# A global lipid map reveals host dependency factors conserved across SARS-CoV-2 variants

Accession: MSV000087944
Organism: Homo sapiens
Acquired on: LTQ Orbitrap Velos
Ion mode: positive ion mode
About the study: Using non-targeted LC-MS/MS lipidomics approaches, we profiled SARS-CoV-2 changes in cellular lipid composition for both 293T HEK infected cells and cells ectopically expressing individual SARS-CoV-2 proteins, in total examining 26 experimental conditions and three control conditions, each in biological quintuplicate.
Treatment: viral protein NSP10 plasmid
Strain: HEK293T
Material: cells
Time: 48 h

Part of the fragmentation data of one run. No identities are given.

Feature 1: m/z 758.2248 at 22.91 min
(91.0578 9)
(149.0457 43)
(167.0563 27)
(184.0739 3)
(221.0854 25)
(223.0648 4)
(225.0441 30)
(239.0962 28)
(281.0525 31)
(285.0112 12)
(295.1047 3)
(299.0632 100)
(341.0193 20)
(344.9781 17)
(355.0717 38)
(359.0302 72)
(400.9868 2)
(415.0388 46)
(418.9974 3)
(429.0906 16)
(475.0056 6)
(503.1099 4)

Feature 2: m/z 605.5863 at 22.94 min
(249.2016 3)
(254.1920 2)
(264.2583 32)
(265.2488 40)
(267.2780 5)
(293.3057 7)
(299.2061 90)
(300.1526 4)
(341.3130 9)
(345.3051 2)
(346.3378 80)
(531.5232 2)
(569.6678 14)
(570.5865 100)
(575.6608 10)
(586.6542 9)
(587.6894 44)
(588.6104 90)

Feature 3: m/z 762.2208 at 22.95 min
(91.0577 25)
(149.0455 60)
(151.0424 27)
(167.0562 40)
(184.0741 100)
(221.0856 27)
(225.0437 27)
(239.0961 30)
(241.0931 25)
(283.0500 35)
(299.0631 62)
(300.0641 52)
(301.0605 93)
(302.0612 30)
(357.0693 37)
(359.0304 35)
(360.0298 32)
(361.0275 77)
(362.0275 29)
(363.0258 29)
(417.0362 41)
(419.0361 28)

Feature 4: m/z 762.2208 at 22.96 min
(184.1050 18)
(221.1625 10)
(281.0663 60)
(282.0739 61)
(283.0698 100)
(284.1486 28)
(285.1522 22)
(343.0839 23)
(357.0741 15)
(417.1309 13)
(419.1067 12)
(429.0348 15)
(430.1575 23)
(431.1523 62)
(432.1420 34)
(433.1630 31)
(503.2274 16)
(504.2915 25)
(505.1536 74)
(506.1373 54)
(507.1251 76)
(620.7325 18)

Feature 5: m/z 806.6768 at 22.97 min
(294.2834 5)
(386.2566 2)
(392.2743 100)
(415.3053 60)
(420.3096 4)
(421.3279 7)
(422.4112 3)
(497.3145 2)
(665.5516 7)
(788.6266 17)
(806.6660 4)

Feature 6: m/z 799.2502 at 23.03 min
(184.0766 52)
(558.5375 5)
(657.6939 16)
(658.7206 3)
(737.9354 2)
(738.8931 22)
(739.6757 100)
(740.6607 18)

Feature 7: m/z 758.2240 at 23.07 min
(91.0575 10)
(149.0455 47)
(167.0560 26)
(184.0739 13)
(221.0851 23)
(225.0435 30)
(239.0959 29)
(281.0518 31)
(285.0110 13)
(299.0627 100)
(341.0185 19)
(344.9772 15)
(355.0710 39)
(359.0294 74)
(367.3214 41)
(368.3252 46)
(390.2789 6)
(391.2819 7)
(415.0377 47)
(429.0897 16)
(475.0045 6)
(503.1119 5)

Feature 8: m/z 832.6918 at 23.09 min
(99.8799 7)
(184.0739 100)
(185.0785 7)
(240.0704 7)
(326.1870 8)
(415.3237 36)
(449.0656 8)
(525.3992 9)
(568.5264 8)
(600.0323 8)
(711.7567 8)
(774.5405 83)
(818.2346 12)

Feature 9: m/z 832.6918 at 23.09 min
(184.1029 5)
(415.3051 5)
(418.3472 21)
(447.9568 3)
(492.4954 3)
(523.5173 3)
(549.5892 5)
(576.6757 3)
(605.7251 3)
(634.7065 3)
(647.6574 19)
(668.7198 4)
(691.7048 7)
(730.4644 8)
(731.6685 38)
(744.1025 3)
(750.7986 3)
(774.5958 52)
(789.8353 4)
(814.7075 11)
(815.6736 6)
(832.7007 100)

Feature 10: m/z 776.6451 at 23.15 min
(184.0226 100)
(185.0285 20)
(186.0598 5)
(733.6791 2)

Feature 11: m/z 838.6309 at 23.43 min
(146.9823 100)
(467.2550 4)
(633.5837 42)
(653.6061 6)
(654.6091 19)
(655.5637 65)
(778.6015 9)
(779.5573 24)
(838.6321 11)

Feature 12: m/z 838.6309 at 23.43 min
(655.7080 18)
(777.8212 5)
(778.9725 36)
(779.9500 100)

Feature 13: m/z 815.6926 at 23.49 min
(184.0607 100)
(185.1463 13)
(186.1654 6)
(629.7033 2)
(754.6002 3)
(755.6971 5)
(757.6564 10)
(772.6122 4)
(797.8144 35)
(807.3533 2)

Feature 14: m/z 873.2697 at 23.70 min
(120.9666 44)
(145.9980 5)
(146.9822 4)
(164.0091 82)
(184.0734 15)
(264.2632 4)
(423.3838 8)
(463.2220 7)
(489.2391 4)
(709.6146 33)
(710.6197 20)
(731.5972 100)
(732.6025 45)
(749.6129 4)
(788.5551 5)
(790.5686 7)
(813.5870 6)
(815.5855 4)
(829.5785 16)
(830.5735 5)
(859.4614 4)
(864.5297 4)

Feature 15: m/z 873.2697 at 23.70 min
(687.6684 7)
(709.7289 3)
(731.6223 89)
(732.6447 35)
(749.7691 7)
(750.6962 3)
(788.7101 3)
(790.6538 8)
(791.6287 3)
(813.5869 20)
(814.7281 8)
(827.5975 2)
(829.5978 100)
(830.6828 46)
(854.7892 2)

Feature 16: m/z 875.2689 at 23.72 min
(184.0728 91)
(425.6968 11)
(506.7425 18)
(509.6933 10)
(518.4821 5)
(551.5698 8)
(610.4221 12)
(689.7789 72)
(712.9873 15)
(732.7591 12)
(733.7338 20)
(751.7570 13)
(752.7651 25)
(763.8511 11)
(789.8874 5)
(814.3835 9)
(815.8143 100)
(816.6762 58)
(827.9316 7)
(830.9086 35)
(831.7956 34)
(856.7383 11)

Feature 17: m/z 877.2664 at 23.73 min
(90.1028 4)
(101.8511 5)
(143.8241 5)
(162.9541 7)
(183.1631 5)
(184.0742 100)
(185.0776 15)
(194.0708 6)
(203.0495 5)
(254.8059 5)
(320.8153 5)
(627.5493 5)
(640.5294 6)
(672.0930 6)
(725.8370 6)
(819.5667 12)

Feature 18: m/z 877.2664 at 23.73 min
(184.1177 34)
(538.1890 7)
(659.6738 5)
(691.9567 16)
(692.7822 5)
(693.7639 5)
(735.7241 100)
(736.6774 21)
(758.6674 6)
(787.8189 9)
(789.8165 7)
(790.6751 8)
(794.6050 7)
(795.4955 10)
(809.7192 18)
(816.6642 5)
(817.7029 40)
(818.6877 38)
(819.7339 22)
(841.8937 10)
(859.0394 5)
(859.9799 7)

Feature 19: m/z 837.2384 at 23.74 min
(267.0643 5)
(269.0487 7)
(281.0835 9)
(282.1797 8)
(283.0902 18)
(284.0792 6)
(285.0701 4)
(355.1783 30)
(356.1204 31)
(357.1274 68)
(358.1233 36)
(359.1359 20)
(360.1277 8)
(430.1936 5)
(431.2548 8)
(432.2341 6)
(505.2450 7)
(506.1890 8)
(654.7850 5)
(776.7695 8)
(777.7292 88)
(778.7045 100)

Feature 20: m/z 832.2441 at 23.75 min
(149.0454 28)
(167.0560 16)
(184.0740 5)
(221.0852 29)
(225.0437 21)
(239.0959 34)
(281.0520 18)
(285.0108 25)
(299.0628 61)
(341.0190 8)
(344.9776 11)
(355.0712 100)
(359.0296 33)
(373.0810 4)
(400.9861 6)
(415.0383 24)
(418.9964 8)
(429.0901 7)
(489.0577 2)

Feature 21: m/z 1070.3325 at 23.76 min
(266.9871 44)
(268.0549 16)
(281.1491 67)
(325.0969 16)
(341.1374 85)
(355.0863 97)
(356.2366 63)
(371.2260 100)
(372.2411 67)
(429.1072 37)
(430.1989 52)
(445.2311 93)
(446.1592 51)
(787.6343 18)
(790.7715 31)
(806.8437 19)
(811.1276 17)
(983.0305 16)
(989.7341 34)
(1003.7123 19)
(1010.9725 24)
(1052.7782 18)

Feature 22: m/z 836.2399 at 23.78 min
(149.0454 35)
(167.0559 22)
(221.0849 27)
(225.0435 22)
(239.0957 26)
(241.0930 19)
(285.0111 19)
(287.0081 20)
(299.0627 43)
(300.0631 26)
(301.0606 36)
(355.0705 36)
(356.0717 39)
(357.0689 68)
(358.0694 28)
(359.0687 19)
(361.0274 28)
(417.0361 20)
(652.6019 100)
(653.6070 33)
(776.5947 37)
(777.5956 19)

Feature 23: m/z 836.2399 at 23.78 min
(267.0903 9)
(268.0540 5)
(269.0074 8)
(281.1584 14)
(282.1570 6)
(283.0498 10)
(284.0963 4)
(355.0976 31)
(356.0966 33)
(357.1120 65)
(358.1020 24)
(359.1006 10)
(430.2203 5)
(431.1143 6)
(433.1511 4)
(505.1805 8)
(581.1951 4)
(652.6516 5)
(653.7108 4)
(776.0458 10)
(776.6834 100)
(777.6755 63)

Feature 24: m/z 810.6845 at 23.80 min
(95.0863 6)
(120.9665 20)
(133.0871 7)
(146.9824 100)
(164.0090 32)
(184.0741 38)
(185.0781 6)
(208.0001 12)
(247.2073 7)
(262.2541 32)
(264.2704 5)
(291.2350 5)
(418.3424 6)
(419.3456 6)
(605.5677 18)
(626.5876 32)
(627.6055 54)
(647.6002 24)
(669.5806 26)
(750.5809 13)
(751.5754 45)
(810.6768 19)

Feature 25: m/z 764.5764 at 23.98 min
(146.9823 33)
(184.0738 3)
(600.6107 3)
(618.6201 3)
(640.6025 100)

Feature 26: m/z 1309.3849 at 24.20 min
(395.6558 22)
(820.0002 33)
(1018.8923 100)
(1028.5734 12)
(1045.2269 71)
(1088.0291 24)
(1099.8090 47)
(1236.5061 8)
(1251.3630 31)
(1267.1233 24)
(1292.0997 13)

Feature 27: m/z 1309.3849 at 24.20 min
(648.5165 26)
(673.4703 24)
(674.3605 59)
(716.2321 26)
(804.8750 33)
(935.6089 53)
(975.1733 37)
(999.4884 32)
(1189.2745 36)
(1190.7814 32)
(1252.7426 10)
(1262.2094 100)
(1291.1024 20)

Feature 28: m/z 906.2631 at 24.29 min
(149.0455 27)
(167.0560 23)
(189.8004 5)
(221.0862 37)
(224.9515 5)
(225.0439 51)
(239.0964 39)
(275.1461 5)
(281.0520 17)
(285.0106 25)
(299.0634 53)
(341.0176 28)
(344.9764 10)
(352.2273 7)
(355.0706 85)
(359.0297 100)
(400.9856 10)
(415.0374 17)
(418.9977 10)
(429.0910 33)
(615.1490 5)
(674.3553 7)

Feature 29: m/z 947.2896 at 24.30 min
(295.9265 10)
(552.3998 30)
(588.7103 19)
(592.7794 29)
(646.6744 20)
(652.0300 25)
(663.6638 11)
(735.5316 8)
(802.8204 51)
(809.0334 20)
(819.8892 30)
(851.8485 65)
(858.9023 9)
(860.0108 13)
(886.7752 100)
(887.7570 92)
(888.9877 9)
(889.9086 32)
(911.8001 21)
(929.0491 69)
(929.8367 20)
(931.6066 16)

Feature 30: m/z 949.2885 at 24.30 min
(481.7792 12)
(522.4039 26)
(583.2784 30)
(804.8547 41)
(829.6907 9)
(862.6768 7)
(863.4717 33)
(867.8316 100)
(888.6842 39)
(889.8439 30)
(913.0065 17)
(931.9762 44)
(941.7293 2)

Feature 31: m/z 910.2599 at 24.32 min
(266.9670 7)
(268.9520 6)
(281.0056 12)
(282.0726 10)
(283.0140 20)
(284.0482 6)
(341.0720 20)
(342.1198 21)
(342.9853 18)
(343.9955 9)
(355.1605 41)
(356.1904 16)
(357.1205 55)
(358.1746 13)
(359.1620 15)
(429.0876 43)
(430.0938 61)
(431.0961 100)
(432.1035 38)
(433.1566 33)
(505.2449 15)
(892.2690 10)

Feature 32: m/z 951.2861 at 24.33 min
(307.2381 2)
(686.1770 3)
(806.8381 4)
(833.7805 2)
(834.8306 6)
(866.7295 29)
(892.7576 85)
(893.7749 100)
(900.8295 6)

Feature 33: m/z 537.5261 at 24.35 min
(99.1353 18)
(123.0722 9)
(125.1065 4)
(127.1408 22)
(137.1525 7)
(139.0753 3)
(141.1179 23)
(151.1227 3)
(155.1752 30)
(165.0888 5)
(169.1370 27)
(183.1075 12)
(193.2185 3)
(225.2116 47)
(239.2098 19)
(257.2643 11)
(263.2692 36)
(279.9709 3)
(281.2420 100)
(297.2475 52)
(299.3199 3)
(396.4044 2)

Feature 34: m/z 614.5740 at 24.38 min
(95.0291 40)
(159.8828 34)
(184.0705 100)
(209.0718 35)
(264.2704 60)
(290.7814 37)
(290.8106 35)
(298.0794 42)
(323.1483 39)
(334.7880 34)
(340.6977 37)
(353.9280 38)
(363.7500 37)
(384.8572 35)
(441.6680 37)
(469.7290 38)
(475.8549 40)
(478.5586 36)
(580.3876 37)

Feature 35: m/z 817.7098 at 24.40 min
(184.0493 100)
(185.0673 18)
(186.0773 5)
(798.7407 23)
(799.7777 12)

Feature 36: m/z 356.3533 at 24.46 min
(81.0876 3)
(181.1852 7)
(214.0869 4)
(246.2100 7)
(264.3275 4)
(267.1175 10)
(268.1031 29)
(268.9076 17)
(296.3355 11)
(297.3013 9)
(307.9656 15)
(314.3732 18)
(321.1781 6)
(324.7668 4)
(337.3522 6)
(338.3148 100)
(339.2514 39)
(340.1528 7)
(356.3511 65)

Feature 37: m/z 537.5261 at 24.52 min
(99.1174 12)
(113.1409 7)
(123.0959 6)
(155.1567 22)
(169.1411 22)
(179.1275 4)
(183.1663 9)
(223.2236 4)
(225.1744 21)
(257.2952 7)
(263.2802 25)
(281.2177 100)
(282.2502 14)
(297.2906 25)
(299.3558 15)
(309.3129 5)
(327.3776 3)
(396.4148 3)
(504.2653 4)
(518.8867 3)
(519.5397 10)
(520.2005 11)

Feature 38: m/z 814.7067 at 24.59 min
(142.0249 3)
(142.0395 3)
(171.1494 3)
(180.1740 3)
(184.0740 100)
(185.0768 6)
(186.0343 3)
(230.2369 3)
(259.0567 3)
(262.1230 3)
(264.2687 21)
(265.2727 22)
(266.2745 6)
(283.2826 4)
(327.6773 3)
(372.9272 3)
(413.6819 3)
(445.2197 3)
(513.1428 3)
(527.3541 3)
(692.6439 3)
(809.0284 3)

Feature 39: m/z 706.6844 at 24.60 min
(183.9729 71)
(233.1632 6)
(302.1930 8)
(340.2792 7)
(357.3590 10)
(365.4419 6)
(501.4699 13)
(575.7883 6)
(576.6034 19)
(579.3132 30)
(580.4949 100)
(630.8197 66)
(646.4175 20)
(647.9812 30)
(648.7253 39)
(671.0134 29)
(671.9149 8)
(674.7034 7)
(675.5770 40)
(687.7925 22)
(688.6533 48)
(697.8654 6)

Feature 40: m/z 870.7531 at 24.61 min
(184.0604 22)
(632.6526 19)
(650.6481 8)
(793.8523 7)
(794.7746 100)
(811.7322 13)
(812.7035 36)
(814.0623 2)

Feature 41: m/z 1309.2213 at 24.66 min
(645.6376 96)
(1173.1256 99)
(1222.1964 26)
(1227.2715 100)
(1274.1873 63)
(1281.3589 72)

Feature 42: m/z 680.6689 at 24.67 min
(220.1679 6)
(309.3416 7)
(325.3768 5)
(355.3551 5)
(356.4036 15)
(357.8146 5)
(382.4497 7)
(396.8326 8)
(422.3940 5)
(443.4648 5)
(534.9014 5)
(593.6921 6)
(604.6864 44)
(609.4763 6)
(613.5222 10)
(619.5268 9)
(620.5909 16)
(622.3769 42)
(625.6926 6)
(662.0972 11)
(662.9730 100)
(663.6305 81)

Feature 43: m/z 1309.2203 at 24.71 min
(506.3981 25)
(520.8458 33)
(818.1312 23)
(1071.8701 26)
(1114.2521 19)
(1125.6664 34)
(1188.1106 22)
(1219.4329 5)
(1221.1351 33)
(1262.2969 20)
(1276.2439 8)
(1309.2090 100)

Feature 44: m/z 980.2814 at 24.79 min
(149.0455 44)
(167.0565 29)
(221.0854 45)
(225.0438 52)
(239.0959 41)
(281.0524 25)
(283.0318 3)
(285.0109 30)
(299.0627 95)
(341.0190 25)
(344.9773 12)
(355.0714 80)
(359.0300 100)
(359.0717 3)
(400.9899 5)
(415.0381 37)
(418.9966 6)
(429.0876 21)
(475.0049 10)
(484.5374 3)
(522.5679 3)
(777.9293 3)

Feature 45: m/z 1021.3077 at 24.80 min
(284.2179 13)
(416.2744 41)
(417.4092 47)
(430.4203 14)
(431.1844 22)
(528.6063 17)
(587.0188 42)
(711.6418 27)
(712.6798 46)
(713.7578 18)
(724.2769 39)
(760.1977 77)
(838.8610 100)
(852.6063 16)
(855.9719 45)
(878.5409 37)
(923.8188 27)
(950.7642 18)
(962.8723 65)
(964.7996 23)
(990.0142 42)
(1004.1541 11)

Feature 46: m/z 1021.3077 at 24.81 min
(310.3119 16)
(372.3136 20)
(403.3597 35)
(430.3614 55)
(431.3365 31)
(433.3642 13)
(566.4145 16)
(627.7337 12)
(711.6037 100)
(725.8217 27)
(739.6057 13)
(753.7313 59)
(837.8867 16)
(840.6938 18)
(939.6868 28)
(952.0892 15)
(961.6535 49)
(962.9066 81)
(963.5259 21)
(975.1569 25)
(1002.4391 42)
(1007.4632 29)

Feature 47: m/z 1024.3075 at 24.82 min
(307.2565 17)
(684.0931 28)
(695.4529 21)
(784.5528 43)
(839.7739 15)
(840.9424 16)
(867.9937 3)
(880.9056 10)
(894.6188 7)
(956.8617 13)
(964.7732 100)
(1006.9917 5)

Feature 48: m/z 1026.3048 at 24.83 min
(341.3317 26)
(355.1338 25)
(399.4175 37)
(415.1992 51)
(436.4091 25)
(528.3610 26)
(588.0881 33)
(660.5446 31)
(717.4222 25)
(721.8893 23)
(799.6912 24)
(850.0566 30)
(869.7023 27)
(881.7455 57)
(890.2706 39)
(910.7858 29)
(963.5647 42)
(966.1423 83)
(966.9090 100)
(972.0766 34)
(995.8881 28)
(1007.8200 37)

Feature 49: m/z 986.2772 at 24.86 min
(281.1105 53)
(282.0851 20)
(283.1317 100)
(284.1299 44)
(285.1094 30)
(343.1076 48)
(345.1389 17)
(355.1222 28)
(357.1520 61)
(359.1937 21)
(429.1742 27)
(430.1644 46)
(431.1018 77)
(432.1935 50)
(433.1312 57)
(504.1688 23)
(505.0800 48)
(506.2043 73)
(507.1595 54)
(508.2575 21)
(927.6272 22)
(940.8561 28)

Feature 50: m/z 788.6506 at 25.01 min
(184.0059 8)
(339.2733 2)
(340.2863 2)
(392.2572 14)
(393.3020 20)
(394.2954 7)
(395.3532 4)
(396.3557 8)
(397.4569 4)
(448.3588 7)
(449.3675 11)
(450.3586 7)
(647.6620 100)
(769.6638 6)
(770.6655 8)

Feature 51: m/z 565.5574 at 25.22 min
(113.1119 20)
(123.0861 11)
(125.0602 7)
(127.0850 29)
(137.1732 10)
(141.0900 29)
(151.1963 9)
(155.0803 32)
(165.2041 6)
(169.1356 40)
(183.2240 35)
(197.2360 25)
(211.2471 13)
(225.1697 7)
(253.2397 56)
(257.2487 15)
(281.3097 16)
(291.3184 59)
(297.2751 55)
(299.3354 7)
(309.3213 100)
(325.3955 6)

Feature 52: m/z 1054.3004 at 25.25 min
(149.0455 53)
(167.0561 34)
(184.0739 28)
(221.0849 52)
(225.0438 66)
(239.0958 65)
(281.0525 37)
(285.0111 43)
(295.1044 4)
(299.0627 100)
(341.0204 20)
(344.9766 19)
(355.0708 95)
(359.0294 74)
(361.1548 3)
(400.9875 11)
(404.4272 3)
(415.0373 29)
(418.9964 12)
(429.0895 18)
(475.0092 5)
(482.9405 3)

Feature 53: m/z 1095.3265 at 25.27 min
(460.0694 45)
(490.3419 28)
(491.3568 47)
(512.6637 38)
(599.3559 34)
(637.5922 49)
(652.5214 20)
(703.6776 92)
(730.8520 27)
(785.8256 47)
(874.7982 100)
(890.9305 32)
(928.9021 37)
(959.0904 31)
(979.7041 47)
(998.8537 41)
(1010.9785 81)
(1037.9994 42)
(1049.1848 62)
(1052.0023 42)
(1076.1267 92)
(1077.1692 36)

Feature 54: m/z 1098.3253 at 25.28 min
(589.1119 49)
(707.8660 51)
(816.8506 8)
(832.3324 15)
(874.5599 50)
(922.6904 8)
(1029.8193 17)
(1040.9487 55)
(1046.7727 57)
(1075.5710 100)

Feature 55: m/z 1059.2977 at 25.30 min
(267.1987 21)
(269.0766 29)
(281.0354 63)
(282.1000 31)
(283.0195 73)
(284.1213 23)
(343.1177 20)
(355.1082 100)
(356.0801 82)
(357.1106 98)
(358.1151 56)
(359.0672 32)
(417.2391 24)
(429.1935 22)
(430.2441 55)
(431.2377 59)
(432.0914 47)
(503.5328 19)
(504.4406 46)
(505.2184 20)
(506.3523 28)
(507.2308 22)

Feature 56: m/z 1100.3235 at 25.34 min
(341.0707 4)
(523.3499 4)
(547.4830 3)
(563.2435 5)
(747.5079 4)
(835.7445 3)
(882.8987 3)
(894.4002 4)
(916.9852 4)
(917.8246 5)
(1014.9464 5)
(1018.6431 3)
(1020.2685 3)
(1038.3052 3)
(1040.1589 12)
(1040.8850 71)
(1041.9729 100)
(1063.0908 7)
(1064.8853 5)
(1075.0610 6)
(1076.1434 9)
(1081.9365 7)

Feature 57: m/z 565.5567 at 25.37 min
(113.0530 14)
(123.0999 9)
(127.0737 17)
(137.1322 10)
(155.0483 17)
(183.1407 21)
(239.2908 14)
(253.2922 22)
(254.1902 4)
(257.3195 9)
(281.3087 61)
(282.2965 12)
(291.3276 35)
(295.2893 7)
(297.3111 41)
(308.2866 8)
(309.2899 100)
(310.3819 11)
(327.3154 20)
(505.3350 6)
(547.5906 16)
(548.3972 8)

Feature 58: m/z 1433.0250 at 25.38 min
(611.7428 24)
(823.8456 17)
(839.6545 26)
(840.6632 38)
(843.5748 27)
(844.5592 78)
(853.5371 29)
(854.6571 49)
(857.7515 83)
(858.6429 100)
(869.6379 26)
(871.6727 81)
(872.6320 53)
(874.7858 21)
(886.7883 62)
(897.6237 23)
(900.7495 23)
(1083.4473 21)
(1373.4055 42)
(1375.8516 30)
(1382.2737 24)
(1415.2137 56)

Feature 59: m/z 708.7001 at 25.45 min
(184.9302 6)
(307.2733 9)
(309.1934 7)
(327.1888 7)
(380.6840 7)
(392.4586 8)
(454.2324 8)
(471.0657 12)
(577.5187 14)
(584.4647 9)
(631.4902 11)
(632.5796 100)
(634.4141 10)
(648.6125 16)
(650.7003 74)
(652.2637 5)
(663.4868 5)
(671.7527 6)
(675.8268 86)
(676.9879 23)
(690.4872 50)
(691.6381 42)

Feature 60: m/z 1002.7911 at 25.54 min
(400.4018 11)
(504.4249 22)
(522.3091 14)
(605.7246 7)
(606.8380 8)
(656.6597 20)
(720.7241 19)
(738.6376 96)
(766.5580 8)
(819.6541 33)
(865.3019 8)
(920.7378 22)
(934.9463 22)
(942.7985 20)
(943.8675 10)
(945.2489 12)
(955.1436 8)
(955.8406 7)
(983.8604 100)
(984.9266 71)
(985.7543 18)
(987.0024 16)

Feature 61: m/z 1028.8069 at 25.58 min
(504.3355 41)
(690.5692 5)
(719.7151 4)
(746.5632 19)
(747.3396 5)
(764.5860 100)
(792.6950 4)
(843.0992 7)
(844.8162 15)
(845.7313 17)
(888.8823 4)
(909.0305 5)
(911.9557 7)
(946.8682 27)
(968.1459 40)
(968.8008 89)
(969.8447 40)
(982.8567 13)
(996.0563 8)
(998.9580 11)
(1009.8601 7)
(1010.9680 10)

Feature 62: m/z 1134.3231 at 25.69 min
(266.9665 1)
(268.9914 1)
(280.9743 2)
(282.0366 1)
(283.1210 1)
(341.0665 2)
(343.0649 3)
(355.1031 3)
(356.1101 2)
(357.1408 5)
(358.0550 2)
(359.1144 1)
(429.1185 2)
(430.0704 3)
(431.0778 7)
(432.0884 4)
(433.1056 3)
(434.1339 1)
(505.0864 1)
(1051.2697 1)
(1051.9485 13)
(1134.3251 100)

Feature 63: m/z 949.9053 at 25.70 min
(268.3014 7)
(338.3072 17)
(399.3602 100)
(605.6014 73)
(949.9065 4)
